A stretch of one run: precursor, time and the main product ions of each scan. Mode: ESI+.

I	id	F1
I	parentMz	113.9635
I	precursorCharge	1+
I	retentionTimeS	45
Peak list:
• 90.948 → 100
• 108.958 → 27
• 113.964 → 33
$$$$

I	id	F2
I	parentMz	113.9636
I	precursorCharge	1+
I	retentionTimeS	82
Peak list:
• 90.948 → 100
• 91.057 → 2
• 108.958 → 25
• 113.964 → 35
$$$$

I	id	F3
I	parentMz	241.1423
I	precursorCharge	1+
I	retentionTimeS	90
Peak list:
• 95.049 → 4
• 99.044 → 10
• 107.085 → 4
• 123.080 → 5
• 137.962 → 4
• 149.095 → 4
• 163.076 → 4
• 177.090 → 5
• 181.086 → 5
• 186.913 → 4
• 197.012 → 5
• 222.992 → 5
• 223.095 → 9
• 241.141 → 100
$$$$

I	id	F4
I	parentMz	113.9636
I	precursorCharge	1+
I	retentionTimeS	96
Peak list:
• 90.948 → 100
• 108.958 → 24
• 113.964 → 34
$$$$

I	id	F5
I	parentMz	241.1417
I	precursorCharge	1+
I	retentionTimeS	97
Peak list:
• 83.918 → 4
• 95.003 → 4
• 95.049 → 8
• 99.044 → 6
• 123.080 → 7
• 177.091 → 9
• 181.087 → 7
• 223.096 → 13
• 241.141 → 100
$$$$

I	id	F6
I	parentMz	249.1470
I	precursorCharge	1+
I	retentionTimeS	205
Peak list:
• 81.070 → 10
• 93.070 → 10
• 99.044 → 16
• 105.070 → 12
• 107.085 → 10
• 109.065 → 10
• 119.085 → 11
• 121.065 → 17
• 131.085 → 14
• 133.101 → 9
• 135.080 → 10
• 145.101 → 19
• 159.080 → 10
• 161.096 → 14
• 163.112 → 14
• 171.117 → 13
• 173.095 → 10
• 189.090 → 13
• 189.127 → 18
• 191.106 → 20
• 231.137 → 18
• 249.147 → 100
$$$$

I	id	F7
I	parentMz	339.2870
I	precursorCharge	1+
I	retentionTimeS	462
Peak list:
• 81.070 → 7
• 95.086 → 10
• 97.101 → 7
• 109.101 → 12
• 226.250 → 7
• 244.000 → 7
• 262.118 → 6
• 267.041 → 7
• 339.287 → 100
$$$$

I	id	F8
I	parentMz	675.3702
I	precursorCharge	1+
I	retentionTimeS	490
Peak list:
• 107.850 → 3
• 419.238 → 9
• 555.422 → 13
• 675.371 → 100
$$$$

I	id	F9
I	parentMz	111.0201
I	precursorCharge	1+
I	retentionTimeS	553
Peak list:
• 88.004 → 100
• 93.070 → 2
• 97.010 → 73
• 106.015 → 3
$$$$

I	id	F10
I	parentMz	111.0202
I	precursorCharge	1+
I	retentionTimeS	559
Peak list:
• 78.999 → 2
• 88.004 → 100
• 93.070 → 4
• 97.010 → 69
• 101.028 → 2
• 106.015 → 5
• 106.851 → 2
$$$$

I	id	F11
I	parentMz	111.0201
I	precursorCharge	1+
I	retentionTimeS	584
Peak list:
• 78.999 → 2
• 88.004 → 100
• 97.009 → 50
$$$$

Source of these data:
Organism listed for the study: Homo sapiens
MS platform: Q Exactive
Extract: ethanol
Setting: house
Material: surface swab
Title: Homechem LCMS data
MassIVE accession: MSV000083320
